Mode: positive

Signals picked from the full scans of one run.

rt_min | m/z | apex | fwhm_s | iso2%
8.79 | 113.964 | 6.8e1 | 12 | -
8.84 | 130.968 | 6.4e1 | 36 | -
8.85 | 184.987 | 1.3e1 | 8 | -
8.89 | 130.006 | 1.9e1 | 8 | -
8.90 | 113.963 | 5.4e1 | 6 | -
8.90 | 275.201 | 2.9e1 | 6 | -
8.90 | 171.997 | 1.6e1 | 4 | -
8.90 | 241.888 | 1.3e1 | 4 | -
8.92 | 141.960 | 6.0e1 | 21 | -
8.93 | 158.004 | 3.1e1 | 11 | -
8.94 | 288.283 | 1.5e1 | 4 | -
8.95 | 139.987 | 2.6e1 | 10 | -
8.95 | 115.965 | 2.4e1 | 9 | -
8.98 | 158.001 | 2.8e1 | 10 | -
9.00 | 186.958 | 3.9e1 | 5 | -
9.01 | 113.965 | 6.5e1 | 107 | -
9.01 | 114.972 | 1.3e1 | 4 | -
9.02 | 128.952 | 5.8e1 | 54 | -
9.06 | 139.982 | 1.8e1 | 4 | -
9.07 | 440.090 | 1.9e1 | 2 | -
9.07 | 169.980 | 1.8e1 | 7 | -
9.07 | 420.230 | 1.4e1 | 6 | -
9.08 | 475.251 | 3.3e1 | 4 | -
9.08 | 487.098 | 2.9e1 | 8 | -
9.09 | 488.262 | 3.5e1 | 7 | -
9.09 | 106.073 | 1.5e1 | 3 | -
9.09 | 119.050 | 1.4e1 | 3 | -
9.10 | 369.167 | 4.9e1 | 10 | -
9.11 | 425.139 | 5.2e1 | 5 | -
9.11 | 467.227 | 2.7e1 | 3 | -
9.12 | 425.130 | 5.5e1 | 8 | -
9.14 | 158.005 | 2.6e1 | 5 | -
9.14 | 268.123 | 1.6e1 | 7 | -
9.16 | 486.093 | 6.2e1 | 11 | -
9.16 | 405.213 | 4.9e1 | 9 | -
9.16 | 106.077 | 2.0e1 | 5 | -
9.16 | 119.049 | 1.5e1 | 4 | -
9.17 | 281.098 | 4.9e1 | 4 | -
9.17 | 366.040 | 2.5e1 | 7 | -
9.17 | 425.139 | 6.5e1 | 3 | -
9.17 | 826.264 | 2.8e1 | 4 | -
9.17 | 488.258 | 2.4e1 | 4 | -
9.17 | 827.251 | 2.4e1 | 8 | -
9.17 | 792.391 | 1.6e1 | 5 | -
9.18 | 389.180 | 7.3e1 | 4 | -
9.18 | 795.337 | 4.4e1 | 5 | -
9.18 | 147.064 | 3.0e1 | 8 | -
9.18 | 487.107 | 2.6e1 | 4 | -
9.18 | 122.069 | 2.1e1 | 4 | -
9.18 | 235.006 | 1.7e1 | 4 | -
9.19 | 370.172 | 1.9e1 | 7 | -
9.20 | 419.225 | 4.9e1 | 13 | -
9.20 | 410.166 | 2.9e1 | 4 | -
9.23 | 154.988 | 2.4e1 | 4 | -
9.23 | 100.507 | 1.9e1 | 29 | -
9.23 | 169.977 | 1.6e1 | 9 | -
9.28 | 182.986 | 1.4e1 | 5 | -
9.28 | 111.984 | 1.8e1 | 5 | -
9.30 | 110.018 | 3.4e1 | 53 | -
9.31 | 158.003 | 2.6e1 | 7 | -
9.31 | 110.020 | 2.0e1 | 5 | -
9.32 | 241.887 | 1.5e1 | 6 | -
9.34 | 130.967 | 5.0e1 | 37 | -
9.34 | 112.515 | 1.6e1 | 4 | -
9.34 | 159.966 | 1.6e1 | 6 | -
9.35 | 186.957 | 4.3e1 | 19 | -
9.37 | 145.933 | 1.6e1 | 6 | -
9.37 | 182.982 | 1.5e1 | 5 | -
9.42 | 186.960 | 4.3e1 | 5 | -
9.42 | 139.989 | 2.1e1 | 3 | -
9.45 | 111.983 | 1.7e1 | 6 | -
9.46 | 115.967 | 3.0e1 | 11 | -
9.46 | 158.001 | 2.5e1 | 8 | -
9.47 | 158.005 | 3.3e1 | 8 | -
9.47 | 316.280 | 1.6e1 | 4 | -
9.48 | 115.965 | 2.3e1 | 6 | -
9.49 | 128.953 | 5.3e1 | 8 | -
9.50 | 141.960 | 4.7e1 | 9 | -
9.50 | 241.885 | 1.5e1 | 3 | -
9.51 | 130.006 | 1.6e1 | 8 | -
9.52 | 128.951 | 4.3e1 | 7 | -
9.54 | 100.509 | 2.5e1 | 18 | -
9.56 | 111.981 | 1.9e1 | 13 | -
9.58 | 158.001 | 2.3e1 | 4 | -
9.58 | 241.882 | 1.6e1 | 4 | -
9.59 | 111.519 | 2.1e1 | 16 | -
9.59 | 143.959 | 1.4e1 | 9 | -
9.61 | 277.216 | 1.5e1 | 8 | -
9.61 | 141.958 | 4.9e1 | 10 | -
9.64 | 112.960 | 1.5e1 | 4 | -
9.67 | 275.198 | 3.4e1 | 6 | -
9.67 | 293.208 | 2.2e1 | 6 | -
9.67 | 159.971 | 1.4e1 | 6 | -
9.70 | 158.001 | 3.0e1 | 10 | -
9.71 | 139.990 | 2.3e1 | 8 | -
9.71 | 333.211 | 1.3e1 | 6 | -
9.72 | 154.990 | 1.9e1 | 3 | -
9.74 | 275.204 | 3.0e1 | 5 | -
9.77 | 128.954 | 3.8e1 | 11 | -
9.77 | 143.962 | 2.1e1 | 13 | -
9.78 | 141.957 | 4.8e1 | 5 | -
9.78 | 364.134 | 1.5e1 | 5 | -
9.81 | 130.009 | 1.7e1 | 12 | -
9.82 | 115.965 | 1.9e1 | 9 | -
9.83 | 141.961 | 5.0e1 | 12 | -
9.83 | 145.929 | 1.5e1 | 5 | -
9.83 | 113.016 | 1.3e1 | 17 | -
9.85 | 1179.348 | 1.8e1 | 5 | -
9.85 | 1191.848 | 1.3e1 | 5 | -
9.86 | 953.510 | 1.8e1 | 5 | -
9.86 | 182.977 | 1.6e1 | 4 | -
9.86 | 112.961 | 1.4e1 | 4 | -
9.87 | 110.020 | 3.0e1 | 5 | -
9.88 | 158.005 | 2.8e1 | 6 | -
9.92 | 141.963 | 5.6e1 | 4 | -
9.92 | 171.991 | 1.5e1 | 3 | -
9.94 | 387.189 | 2.4e1 | 4 | -
9.94 | 111.983 | 2.0e1 | 11 | -
9.94 | 183.078 | 7.7e1 | 10 | -
9.94 | 112.958 | 1.4e1 | 8 | -
9.95 | 128.954 | 4.8e1 | 4 | -
9.95 | 184.987 | 2.0e1 | 3 | -
9.98 | 100.507 | 2.5e1 | 9 | -
10.02 | 182.981 | 1.9e1 | 8 | -
10.03 | 130.967 | 4.6e1 | 11 | -
10.04 | 387.191 | 2.6e1 | 5 | -
10.05 | 130.007 | 1.6e1 | 6 | -
10.05 | 139.992 | 2.6e1 | 4 | -
10.05 | 111.520 | 2.1e1 | 11 | -
10.05 | 154.997 | 2.0e1 | 3 | -
10.05 | 111.985 | 1.9e1 | 5 | -
10.05 | 112.518 | 1.7e1 | 6 | -
10.06 | 446.256 | 6.3e1 | 12 | -
10.07 | 100.510 | 2.2e1 | 7 | -
10.08 | 502.271 | 2.1e1 | 4 | -
10.09 | 318.298 | 3.5e1 | 11 | -
10.10 | 130.011 | 1.9e1 | 7 | -
10.12 | 115.965 | 2.6e1 | 19 | -
10.13 | 158.003 | 2.8e1 | 15 | -
10.13 | 135.116 | 2.0e1 | 3 | -
10.15 | 141.959 | 4.5e1 | 17 | -
10.16 | 119.086 | 1.6e1 | 6 | -
10.16 | 112.967 | 1.4e1 | 6 | -
10.16 | 128.953 | 4.1e1 | 20 | -
10.16 | 182.978 | 1.7e1 | 4 | -
10.18 | 110.019 | 3.3e1 | 22 | -
10.18 | 100.507 | 2.3e1 | 18 | -
10.20 | 184.982 | 2.2e1 | 8 | -
10.21 | 186.963 | 3.4e1 | 3 | -
10.21 | 347.294 | 2.4e1 | 6 | -
10.21 | 111.520 | 2.1e1 | 11 | -
10.21 | 140.995 | 1.6e1 | 7 | -
10.22 | 158.000 | 2.6e1 | 4 | -
10.23 | 297.243 | 3.6e1 | 4 | -
10.23 | 332.278 | 1.3e1 | 3 | -
10.25 | 135.116 | 4.7e1 | 5 | -
10.26 | 369.155 | 2.1e1 | 7 | -
10.26 | 293.207 | 1.4e1 | 6 | -
10.27 | 700.358 | 7.4e1 | 12 | -
10.27 | 191.179 | 3.9e1 | 7 | -
10.27 | 368.645 | 2.6e1 | 11 | -
10.27 | 705.825 | 4.2e1 | 12 | -
10.27 | 704.334 | 3.6e1 | 4 | -
10.27 | 295.226 | 2.0e1 | 6 | -
10.27 | 336.262 | 1.9e1 | 4 | -
10.27 | 241.887 | 1.5e1 | 5 | -
10.28 | 571.245 | 2.4e1 | 4 | -
10.29 | 701.338 | 5.0e1 | 5 | -
10.29 | 516.315 | 2.1e1 | 5 | -
10.30 | 732.290 | 3.8e1 | 11 | -
10.30 | 111.982 | 1.7e1 | 15 | -
10.30 | 117.959 | 1.5e1 | 4 | -
10.30 | 338.248 | 1.3e1 | 4 | -
10.32 | 335.255 | 7.2e1 | 2 | -
10.32 | 515.324 | 3.3e1 | 3 | -
10.32 | 569.242 | 2.3e1 | 8 | -
10.32 | 695.395 | 7.7e1 | 11 | -
10.32 | 130.009 | 1.8e1 | 3 | -
10.33 | 297.243 | 2.0e1 | 4 | -
10.35 | 705.331 | 4.8e1 | 7 | -
10.35 | 191.182 | 3.4e1 | 6 | -
10.35 | 158.005 | 2.1e1 | 11 | -
10.36 | 366.145 | 6.2e1 | 7 | -
10.36 | 381.260 | 5.6e1 | 13 | -
10.36 | 704.321 | 4.3e1 | 8 | -
10.36 | 135.118 | 3.3e1 | 8 | -
10.36 | 336.264 | 2.1e1 | 7 | -
10.36 | 668.335 | 1.4e1 | 4 | -
10.37 | 309.202 | 2.1e1 | 4 | -
10.37 | 355.282 | 2.0e1 | 5 | -
10.38 | 368.144 | 6.1e1 | 11 | -
10.38 | 715.317 | 2.2e1 | 6 | -
10.38 | 1032.536 | 2.5e1 | 4 | -
10.38 | 615.291 | 2.2e1 | 8 | -
10.39 | 515.323 | 4.3e1 | 4 | -
10.39 | 366.645 | 2.7e1 | 8 | -
10.39 | 696.390 | 2.4e1 | 5 | -
10.40 | 677.368 | 5.5e1 | 12 | -
10.40 | 573.232 | 1.6e1 | 5 | -
10.40 | 478.278 | 1.3e1 | 7 | -
